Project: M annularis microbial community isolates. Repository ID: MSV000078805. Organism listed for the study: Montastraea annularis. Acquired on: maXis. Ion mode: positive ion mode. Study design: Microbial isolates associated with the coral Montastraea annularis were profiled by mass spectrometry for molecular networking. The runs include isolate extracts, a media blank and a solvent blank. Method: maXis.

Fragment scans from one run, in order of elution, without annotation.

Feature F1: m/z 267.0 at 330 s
- 95.1:333
- 109.1:309
- 121.1:246
- 156.9:388
- 162.9:523
- 163.0:341
- 175.0:285
- 177.4:428
- 185.9:301
- 187.4:285
- 189.7:174
- 194.9:404
- 204.9:420
- 206.1:270
- 220.9:460
- 223.0:246
- 223.6:325
- 224.7:420
- 226.9:190
- 230.9:365
- 231.4:372
- 232.5:301
- 232.9:428
- 236.4:325
- 237.2:325
- 241.2:262
- 242.4:999
- 244.6:341
- 246.1:468
- 246.9:428
- 248.9:468
- 249.9:254
- 255.0:309
- 256.0:484
- 262.9:285
- 267.1:357

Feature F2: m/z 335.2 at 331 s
- 114.1:324
- 167.1:459
- 190.9:351
- 238.4:369
- 240.9:396
- 254.9:333
- 255.9:486
- 258.9:261
- 260.9:414
- 273.9:315
- 276.9:639
- 278.4:576
- 278.9:369
- 278.9:279
- 282.9:594
- 284.7:414
- 291.4:324
- 294.9:702
- 296.9:468
- 297.9:522
- 299.9:279
- 303.9:513
- 304.4:459
- 306.4:504
- 308.9:396
- 309.4:477
- 312.9:369
- 313.9:378
- 314.0:414
- 314.9:441
- 317.9:315
- 318.9:324
- 319.0:369
- 319.2:396
- 320.0:288
- 335.2:999

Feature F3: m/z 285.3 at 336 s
- 107.5:442
- 126.9:394
- 135.9:336
- 163.1:432
- 206.9:298
- 210.9:519
- 213.4:653
- 216.9:355
- 218.0:375
- 222.9:432
- 225.9:355
- 226.9:346
- 231.1:701
- 232.9:288
- 234.9:307
- 235.0:999
- 239.9:596
- 243.9:365
- 244.9:394
- 245.6:547
- 245.9:403
- 246.9:519
- 254.4:615
- 260.9:413
- 262.4:577
- 262.4:557
- 265.5:403
- 268.0:317
- 268.4:663
- 270.4:586
- 270.9:288
- 274.4:307
- 277.9:442
- 281.4:471
- 285.3:423
- 285.3:346

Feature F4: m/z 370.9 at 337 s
- 131.6:389
- 190.6:318
- 262.9:424
- 267.1:504
- 268.3:530
- 269.0:239
- 270.8:460
- 293.9:327
- 295.4:530
- 301.2:362
- 303.8:354
- 304.9:442
- 307.9:575
- 311.9:380
- 312.9:477
- 314.9:248
- 317.8:389
- 319.0:583
- 322.9:433
- 322.9:300
- 327.9:407
- 336.9:999
- 337.9:300
- 338.9:300
- 345.9:469
- 346.2:451
- 346.9:592
- 347.2:318
- 351.4:451
- 354.9:734
- 354.9:318
- 355.1:283
- 358.8:274
- 368.9:513
- 369.3:380
- 371.2:354

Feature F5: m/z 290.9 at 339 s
- 179.9:431
- 185.9:421
- 214.9:526
- 214.9:473
- 216.0:400
- 220.9:368
- 223.9:547
- 225.4:494
- 232.9:558
- 234.0:494
- 234.9:599
- 236.4:347
- 236.9:410
- 240.0:347
- 240.4:484
- 240.9:421
- 242.1:652
- 243.0:473
- 243.9:473
- 246.9:484
- 247.9:358
- 249.4:526
- 249.9:589
- 251.9:379
- 252.4:379
- 253.4:473
- 258.9:421
- 260.9:999
- 264.1:494
- 265.9:421
- 269.9:368
- 270.9:515
- 273.0:400
- 281.4:505
- 285.2:358
- 290.9:358

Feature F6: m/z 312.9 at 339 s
- 192.9:342
- 197.0:368
- 204.6:421
- 205.9:377
- 214.1:508
- 222.4:517
- 233.9:430
- 245.9:412
- 251.4:359
- 258.9:762
- 259.0:430
- 260.9:412
- 261.9:631
- 265.1:377
- 266.3:500
- 269.9:403
- 270.7:386
- 271.9:587
- 272.9:359
- 273.4:447
- 273.9:456
- 274.9:350
- 276.9:902
- 277.9:403
- 281.4:368
- 282.9:447
- 284.5:430
- 288.4:500
- 290.4:359
- 290.5:350
- 291.4:368
- 294.9:999
- 295.9:386
- 300.9:386
- 305.0:535
- 312.9:403

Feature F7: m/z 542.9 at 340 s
- 109.1:471
- 193.1:355
- 212.0:577
- 308.3:403
- 320.9:365
- 359.9:365
- 363.4:394
- 385.8:365
- 397.0:403
- 398.9:384
- 424.2:528
- 428.8:336
- 430.0:509
- 437.8:355
- 446.9:605
- 448.9:989
- 462.8:384
- 463.3:394
- 464.9:538
- 465.9:480
- 471.3:403
- 478.8:442
- 481.0:413
- 482.9:365
- 498.5:797
- 499.0:999
- 499.2:413
- 500.1:596
- 506.3:375
- 507.5:403
- 507.9:451
- 513.8:500
- 515.2:413
- 516.5:586
- 526.1:384
- 543.1:375

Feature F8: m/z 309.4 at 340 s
- 152.9:390
- 230.9:728
- 230.9:364
- 232.0:372
- 232.4:330
- 232.9:449
- 238.4:339
- 241.9:440
- 249.2:330
- 251.9:457
- 254.9:491
- 258.2:203
- 260.0:449
- 260.9:390
- 263.6:356
- 265.9:271
- 267.4:423
- 268.9:220
- 269.9:372
- 270.4:372
- 272.9:406
- 276.9:271
- 281.7:390
- 284.4:364
- 286.9:398
- 287.9:398
- 289.9:254
- 290.6:398
- 290.9:999
- 291.9:313
- 294.9:288
- 295.2:296
- 298.1:432
- 299.9:339
- 302.4:415
- 309.1:931

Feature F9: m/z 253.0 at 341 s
- 139.7:161
- 168.9:170
- 171.0:179
- 172.0:149
- 175.0:140
- 176.9:167
- 182.0:155
- 190.9:158
- 191.9:176
- 196.9:152
- 203.9:152
- 205.1:167
- 210.9:161
- 212.9:149
- 214.9:221
- 216.9:197
- 217.0:146
- 217.9:149
- 218.9:188
- 219.9:155
- 221.9:280
- 222.9:182
- 226.4:140
- 228.9:143
- 230.9:477
- 231.4:146
- 232.9:537
- 233.9:155
- 235.0:999
- 235.9:242
- 237.0:191
- 239.9:209
- 249.9:146
- 250.0:149
- 250.9:209
- 253.0:248

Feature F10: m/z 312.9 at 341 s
- 176.8:460
- 204.1:309
- 204.9:309
- 207.9:619
- 209.1:412
- 212.6:341
- 221.7:373
- 221.9:349
- 224.2:317
- 229.0:404
- 233.9:420
- 240.9:452
- 245.1:293
- 248.9:428
- 252.9:309
- 254.9:420
- 258.9:571
- 259.9:412
- 260.9:698
- 261.9:389
- 263.0:341
- 272.9:309
- 273.4:365
- 276.9:999
- 277.9:293
- 279.9:325
- 286.6:380
- 290.9:357
- 292.9:428
- 294.9:745
- 295.2:317
- 296.9:420
- 299.9:444
- 308.9:365
- 309.9:571
- 312.9:967

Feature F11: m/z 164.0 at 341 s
- 95.1:622
- 106.9:296
- 107.0:418
- 114.2:581
- 118.0:398
- 125.0:999
- 126.0:418
- 134.0:418
- 134.2:143
- 135.0:560
- 142.0:489
- 143.0:560
- 154.3:438
- 161.3:51
- 162.1:306
- 164.1:418
- 164.1:449

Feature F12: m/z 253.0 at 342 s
- 97.8:144
- 135.0:117
- 153.0:130
- 156.9:125
- 162.9:165
- 166.4:128
- 172.0:109
- 173.0:133
- 174.0:120
- 186.4:149
- 198.9:330
- 199.5:112
- 200.9:125
- 201.9:157
- 202.9:117
- 204.4:141
- 207.1:151
- 210.2:146
- 214.9:141
- 216.9:375
- 217.9:186
- 225.4:112
- 230.9:207
- 232.9:128
- 234.9:999
- 236.4:128
- 236.9:125
- 237.0:128
- 239.9:133
- 240.1:128
- 240.9:128
- 240.9:141
- 252.9:141
- 253.0:263
- 253.1:122
- 253.2:122

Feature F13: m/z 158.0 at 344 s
- 98.0:586
- 100.0:454
- 107.0:586
- 107.0:999
- 111.0:264
- 116.0:834
- 117.0:520
- 118.9:322
- 119.3:347
- 124.6:248
- 125.0:883
- 125.0:429
- 126.0:322
- 134.0:454
- 136.1:206
- 137.6:495
- 141.0:380
- 143.0:726
- 143.3:149
- 154.5:462

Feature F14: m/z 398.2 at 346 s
- 207.0:363
- 214.9:266
- 232.9:437
- 262.9:437
- 301.2:266
- 302.9:289
- 319.8:296
- 319.9:252
- 322.9:326
- 327.9:400
- 328.4:392
- 329.8:252
- 330.0:392
- 330.9:311
- 333.9:252
- 336.9:252
- 340.9:333
- 340.9:259
- 346.9:422
- 351.4:274
- 354.9:659
- 355.0:252
- 355.9:363
- 356.1:326
- 360.9:385
- 361.9:252
- 364.9:355
- 367.2:488
- 368.4:377
- 368.9:274
- 370.4:422
- 377.9:999
- 382.5:392
- 382.9:281
- 384.5:326
- 388.2:303

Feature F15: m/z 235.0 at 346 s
- 121.0:330
- 134.0:272
- 146.3:235
- 151.0:507
- 155.0:256
- 160.9:314
- 164.0:293
- 168.5:288
- 173.0:251
- 173.9:324
- 180.9:241
- 182.9:251
- 185.6:272
- 186.9:261
- 191.9:230
- 192.4:267
- 193.5:256
- 195.0:293
- 195.4:235
- 198.9:434
- 200.9:277
- 201.4:277
- 201.9:256
- 202.9:319
- 207.6:235
- 210.0:298
- 213.0:256
- 214.1:288
- 214.5:288
- 216.9:654
- 219.0:282
- 219.4:251
- 221.9:476
- 230.9:267
- 232.0:350
- 235.0:999

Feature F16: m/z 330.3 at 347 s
- 102.0:453
- 106.0:391
- 158.9:381
- 212.4:536
- 216.8:453
- 224.4:515
- 228.6:381
- 233.9:556
- 236.5:463
- 236.9:505
- 241.9:422
- 242.9:484
- 245.9:536
- 256.4:453
- 260.9:628
- 263.9:350
- 264.9:608
- 268.4:474
- 270.9:402
- 272.9:999
- 277.9:391
- 282.4:433
- 282.9:474
- 288.9:515
- 290.9:814
- 291.5:453
- 293.4:371
- 294.9:587
- 296.9:639
- 297.6:608
- 299.6:566
- 307.1:412
- 308.9:453
- 309.6:659
- 312.3:391
- 330.3:886

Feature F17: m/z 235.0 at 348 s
- 136.1:491
- 140.9:344
- 152.9:483
- 158.4:450
- 158.9:426
- 161.0:393
- 165.9:426
- 177.2:434
- 180.9:344
- 185.6:377
- 185.9:344
- 187.5:500
- 191.9:557
- 194.3:352
- 194.5:336
- 195.0:590
- 198.9:500
- 200.9:426
- 201.1:393
- 201.4:418
- 203.9:360
- 205.1:467
- 205.6:508
- 209.9:336
- 210.0:401
- 210.5:549
- 213.0:434
- 213.1:385
- 216.9:679
- 217.9:442
- 222.0:336
- 223.1:491
- 232.9:475
- 233.2:336
- 234.9:344
- 235.0:999

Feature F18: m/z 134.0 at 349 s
- 98.0:231
- 107.0:641
- 107.0:84
- 114.0:400
- 116.0:579
- 116.9:326
- 125.0:999
- 126.0:558
- 127.1:242
- 134.0:515
- 134.1:368

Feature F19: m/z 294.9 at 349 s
- 158.9:999
- 203.9:948
- 209.1:322
- 212.9:855
- 213.9:330
- 216.9:449
- 220.9:322
- 225.9:330
- 232.4:313
- 232.9:567
- 234.5:406
- 239.9:390
- 243.4:508
- 244.4:652
- 250.9:364
- 251.9:372
- 252.9:339
- 253.0:466
- 258.0:364
- 259.1:313
- 260.9:440
- 262.0:372
- 262.9:449
- 263.4:330
- 267.9:474
- 269.5:390
- 269.9:567
- 270.9:356
- 272.9:601
- 273.1:313
- 274.9:296
- 277.4:339
- 277.9:339
- 278.9:313
- 279.9:347
- 293.2:423

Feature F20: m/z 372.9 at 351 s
- 141.3:371
- 239.9:340
- 249.1:269
- 254.9:269
- 275.9:205
- 281.9:224
- 285.9:359
- 289.9:371
- 292.9:307
- 298.0:205
- 301.4:416
- 302.9:269
- 310.9:230
- 318.4:397
- 318.9:218
- 319.9:455
- 321.4:333
- 329.9:327
- 330.9:243
- 331.9:269
- 334.9:256
- 336.9:224
- 339.4:403
- 340.4:275
- 347.4:211
- 350.9:237
- 354.9:999
- 354.9:263
- 355.5:224
- 356.9:192
- 357.9:275
- 359.9:269
- 362.7:346
- 371.3:269
- 372.9:391
- 373.2:327

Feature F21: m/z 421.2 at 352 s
- 158.0:313
- 295.2:306
- 303.4:306
- 311.1:313
- 313.2:346
- 314.2:346
- 321.0:360
- 322.2:293
- 322.3:366
- 335.4:306
- 336.9:526
- 340.4:326
- 340.4:446
- 342.9:313
- 344.9:280
- 351.9:460
- 352.3:286
- 352.9:486
- 353.9:353
- 356.5:313
- 357.4:286
- 360.9:326
- 362.9:346
- 366.9:340
- 373.8:326
- 375.1:380
- 375.5:373
- 377.8:286
- 377.9:286
- 378.9:360
- 382.0:293
- 384.3:293
- 390.9:340
- 399.9:366
- 417.0:300
- 421.2:999

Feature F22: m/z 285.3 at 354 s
- 194.9:417
- 198.9:450
- 199.0:527
- 205.2:582
- 216.9:428
- 224.9:428
- 226.9:999
- 227.9:428
- 228.9:494
- 233.9:494
- 238.9:494
- 245.1:680
- 246.1:680
- 248.9:659
- 251.7:461
- 252.7:637
- 253.4:428
- 254.9:494
- 260.9:560
- 261.4:626
- 261.9:439
- 262.9:417
- 263.0:560
- 265.1:483
- 266.9:549
- 267.9:417
- 269.9:637
- 270.4:571
- 272.6:483
- 278.4:714
- 279.0:582
- 283.1:516
- 283.2:472
- 284.9:439
- 285.3:483
- 285.3:461

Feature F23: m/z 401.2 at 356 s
- 111.0:286
- 128.3:192
- 129.0:241
- 143.0:165
- 161.0:228
- 199.1:149
- 226.2:168
- 243.2:134
- 251.0:161
- 259.2:140
- 261.2:183
- 278.5:149
- 280.9:143
- 284.9:149
- 288.9:158
- 297.2:134
- 309.6:161
- 313.1:152
- 317.1:143
- 317.4:140
- 319.4:134
- 326.1:152
- 335.0:131
- 338.9:158
- 347.2:183
- 349.2:137
- 351.9:149
- 353.0:131
- 360.7:155
- 365.0:134
- 365.2:134
- 367.4:174
- 376.0:158
- 398.5:201
- 400.9:131
- 401.2:999

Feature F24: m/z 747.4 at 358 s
- 113.1:409
- 141.2:275
- 187.0:210
- 219.0:228
- 232.7:193
- 237.0:251
- 313.2:368
- 313.3:70
- 384.4:315
- 385.2:999
- 386.2:187
- 387.2:222
- 387.5:88
- 388.2:164
- 448.8:228
- 507.2:175
- 510.1:152
- 526.8:76
- 534.1:222
- 578.8:199
- 582.2:169
- 584.8:304
- 609.3:140
- 624.7:53
- 642.7:304
- 657.4:245
- 668.7:152
- 671.0:99
- 673.2:175
- 678.7:140
- 691.7:234
- 705.6:70
- 706.8:93
- 708.7:111
- 744.3:228
- 747.4:158

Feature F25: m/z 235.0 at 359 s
- 101.4:181
- 113.0:169
- 138.1:177
- 147.1:219
- 158.0:184
- 161.0:177
- 169.0:196
- 169.9:181
- 173.9:211
- 179.2:211
- 183.4:215
- 188.0:188
- 189.0:169
- 191.9:181
- 192.9:204
- 195.9:277
- 196.1:177
- 196.4:177
- 198.9:280
- 200.9:696
- 201.9:250
- 203.0:230
- 204.6:173
- 204.9:204
- 205.9:200
- 210.5:211
- 213.9:323
- 214.5:238
- 215.4:177
- 216.9:265
- 217.0:215
- 221.0:215
- 222.9:230
- 235.0:999
- 235.0:196
- 235.0:230

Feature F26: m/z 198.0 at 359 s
- 107.0:137
- 116.2:128
- 117.4:195
- 120.7:116
- 121.0:394
- 127.0:140
- 130.9:147
- 134.9:296
- 137.0:180
- 139.0:345
- 140.9:162
- 141.0:125
- 143.1:137
- 149.1:153
- 154.0:147
- 155.0:183
- 157.0:999
- 158.0:140
- 158.0:211
- 158.5:110
- 159.0:254
- 162.5:156
- 169.2:128
- 171.0:238
- 175.0:856
- 176.0:128
- 177.0:134
- 180.0:327
- 182.0:137
- 186.0:128
- 186.5:162
- 193.0:113
- 194.9:128
- 196.1:122
- 198.0:263
- 198.1:122

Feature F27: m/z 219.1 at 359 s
- 107.1:594
- 116.1:550
- 121.0:579
- 122.1:739
- 123.1:753
- 124.6:666
- 134.9:521
- 135.0:666
- 139.0:565
- 153.0:767
- 155.3:521
- 157.0:521
- 157.9:652
- 162.9:753
- 169.9:666
- 173.6:999
- 175.0:492
- 176.0:753
- 176.6:898
- 179.0:637
- 180.9:926
- 186.6:854
- 186.7:680
- 191.5:695
- 196.5:622
- 197.0:608
- 197.5:724
- 200.9:550
- 204.9:680
- 205.5:739
- 205.6:839
- 206.1:941
- 214.5:622
- 216.0:797
- 218.9:637
- 219.2:652

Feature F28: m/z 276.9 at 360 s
- 97.7:119
- 98.0:109
- 106.6:124
- 141.8:119
- 162.9:109
- 168.6:143
- 181.0:101
- 181.9:198
- 192.8:126
- 195.9:111
- 198.9:156
- 213.9:208
- 216.9:492
- 217.0:104
- 217.9:178
- 219.9:134
- 222.4:139
- 230.9:190
- 232.9:156
- 233.3:129
- 233.5:121
- 235.0:999
- 237.0:163
- 237.6:126
- 242.5:136
- 243.9:114
- 244.9:114
- 245.4:146
- 253.0:156
- 254.1:104
- 258.0:158
- 259.1:129
- 262.9:131
- 265.9:124
- 269.9:114
- 275.1:116

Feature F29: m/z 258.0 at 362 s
- 116.9:180
- 125.0:244
- 127.0:154
- 138.0:219
- 139.0:141
- 157.1:193
- 158.0:150
- 158.9:163
- 183.0:159
- 185.9:171
- 197.0:154
- 198.9:360
- 201.9:171
- 203.0:232
- 205.9:214
- 212.9:163
- 214.9:210
- 216.9:424
- 217.9:184
- 218.9:154
- 230.8:214
- 230.9:279
- 232.9:193
- 234.9:501
- 236.6:206
- 237.0:313
- 237.9:146
- 238.9:227
- 243.9:274
- 247.9:219
- 252.9:999
- 254.0:429
- 255.0:180
- 256.3:146
- 256.3:223
- 258.0:373

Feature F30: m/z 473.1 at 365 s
- 185.1:351
- 189.1:328
- 248.1:289
- 303.2:421
- 304.2:297
- 314.8:297
- 318.2:336
- 319.2:304
- 319.4:367
- 331.2:304
- 339.9:351
- 342.4:359
- 345.2:515
- 346.2:445
- 351.1:390
- 352.1:343
- 357.9:437
- 368.9:343
- 373.2:289
- 388.9:312
- 391.1:398
- 398.9:359
- 401.8:382
- 412.9:375
- 421.9:343
- 430.6:304
- 430.8:304
- 438.2:312
- 439.5:437
- 444.8:367
- 452.2:304
- 453.2:320
- 453.8:421
- 471.2:398
- 473.1:999
- 473.2:351

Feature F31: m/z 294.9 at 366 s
- 112.9:361
- 158.9:342
- 184.6:361
- 187.9:509
- 196.4:472
- 199.0:379
- 214.9:379
- 219.9:379
- 222.1:481
- 230.4:555
- 232.9:971
- 234.9:462
- 235.9:351
- 236.1:389
- 239.9:389
- 239.9:416
- 243.1:389
- 245.9:407
- 247.1:370
- 249.9:398
- 250.9:407
- 253.0:370
- 254.6:370
- 255.0:361
- 255.0:444
- 256.9:453
- 260.9:999
- 261.4:389
- 261.9:426
- 265.7:407
- 269.9:426
- 270.4:462
- 271.4:472
- 276.7:500
- 294.9:426
- 295.2:444

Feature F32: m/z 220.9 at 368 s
- 98.1:451
- 125.0:580
- 129.0:473
- 134.9:505
- 135.0:172
- 147.0:440
- 153.0:655
- 154.8:440
- 157.0:559
- 162.9:526
- 166.0:430
- 171.0:408
- 175.0:591
- 180.9:999
- 181.0:118
- 182.0:387
- 182.5:269
- 186.5:666
- 186.6:677
- 187.6:344
- 189.0:580
- 189.1:569
- 191.9:612
- 193.5:516
- 194.0:494
- 194.9:365
- 199.0:473
- 200.0:591
- 200.9:462
- 206.9:376
- 208.1:666
- 208.8:236
- 212.9:387
- 218.1:505
- 218.2:430
- 219.1:376

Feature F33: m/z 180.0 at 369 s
- 113.0:582
- 114.4:527
- 121.0:549
- 121.0:395
- 124.9:340
- 127.0:373
- 134.9:900
- 135.1:340
- 140.0:395
- 142.0:746
- 143.0:318
- 144.0:527
- 144.1:395
- 150.0:461
- 153.0:494
- 157.0:406
- 159.2:143
- 159.9:428
- 160.0:340
- 168.0:571
- 171.0:999
- 176.0:395

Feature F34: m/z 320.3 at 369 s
- 167.9:226
- 175.9:215
- 216.9:188
- 235.0:252
- 237.4:295
- 237.9:215
- 252.9:279
- 254.9:183
- 258.9:215
- 260.5:301
- 260.9:274
- 265.9:210
- 268.4:279
- 269.9:247
- 270.4:328
- 278.9:199
- 280.0:161
- 280.9:236
- 283.4:290
- 283.9:193
- 288.1:258
- 288.9:236
- 290.5:242
- 290.9:306
- 292.9:274
- 295.1:285
- 297.6:263
- 297.9:274
- 298.9:263
- 299.4:290
- 299.9:210
- 300.4:301
- 300.9:333
- 303.4:156
- 311.4:269
- 320.3:999

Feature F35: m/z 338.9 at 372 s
- 108.6:352
- 116.9:447
- 186.9:476
- 199.1:609
- 224.9:209
- 235.9:371
- 249.4:457
- 254.9:371
- 270.9:190
- 272.9:504
- 277.9:400
- 278.4:380
- 279.2:390
- 287.9:485
- 290.9:999
- 295.9:504
- 297.9:342
- 298.9:228
- 300.9:447
- 306.4:561
- 309.9:266
- 310.9:371
- 311.2:333
- 312.4:466
- 312.9:457
- 313.9:361
- 314.9:447
- 317.0:380
- 318.0:266
- 318.9:419
- 327.9:409
- 327.9:428
- 330.9:228
- 331.2:276
- 337.1:714
- 338.9:371

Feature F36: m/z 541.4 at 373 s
- 112.6:275
- 115.1:385
- 294.2:283
- 310.5:228
- 336.9:260
- 349.3:370
- 359.9:433
- 392.9:275
- 394.8:268
- 409.2:346
- 409.8:260
- 410.8:268
- 428.8:244
- 447.9:236
- 450.8:244
- 461.1:252
- 462.0:283
- 464.9:346
- 466.9:307
- 472.8:299
- 480.5:433
- 481.0:378
- 484.8:299
- 489.6:322
- 498.5:409
- 498.8:299
- 503.7:244
- 507.5:999
- 508.0:598
- 509.0:393
- 510.5:378
- 526.3:291
- 539.5:370
- 541.3:283
- 541.3:936
- 541.4:724

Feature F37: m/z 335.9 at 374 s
- 130.6:271
- 157.5:195
- 191.0:174
- 225.0:210
- 241.3:246
- 242.1:261
- 243.4:143
- 250.9:195
- 259.9:261
- 266.9:266
- 271.9:225
- 271.9:266
- 274.9:159
- 276.9:999
- 278.9:210
- 286.9:210
- 289.4:236
- 292.9:533
- 294.9:415
- 295.9:215
- 299.9:205
- 300.4:190
- 306.9:333
- 311.0:149
- 312.7:184
- 312.9:277
- 315.4:195
- 316.0:169
- 318.9:292
- 330.0:266
- 330.9:149
- 331.2:328
- 332.2:195
- 333.2:261
- 335.9:164
- 336.1:230

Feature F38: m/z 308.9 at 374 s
- 185.2:572
- 209.9:448
- 223.4:541
- 230.9:427
- 232.9:468
- 246.9:395
- 250.9:458
- 251.1:364
- 252.1:593
- 253.9:489
- 260.9:291
- 264.9:281
- 266.9:458
- 268.9:343
- 270.1:437
- 275.6:552
- 275.9:302
- 276.9:603
- 278.9:385
- 281.6:510
- 281.7:281
- 282.4:385
- 286.0:385
- 286.9:437
- 288.4:531
- 290.9:448
- 292.9:479
- 293.1:416
- 295.4:312
- 296.9:406
- 296.9:479
- 304.9:448
- 307.2:437
- 307.4:541
- 309.1:999
- 309.2:364

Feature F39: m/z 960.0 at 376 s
- 331.4:70
- 432.8:169
- 570.2:42
- 633.2:70
- 687.7:359
- 787.7:120
- 806.6:274
- 822.6:155
- 828.0:253
- 840.6:148
- 852.9:436
- 863.7:98
- 866.1:338
- 879.2:246
- 891.0:218
- 896.6:134
- 897.6:289
- 901.1:70
- 909.9:183
- 958.0:232
- 960.0:999
- 960.0:197

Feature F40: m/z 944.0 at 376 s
- 485.7:43
- 672.7:282
- 742.2:205
- 824.6:341
- 856.7:154
- 878.6:102
- 883.6:341
- 893.6:410
- 905.4:273
- 942.0:401
- 944.0:999
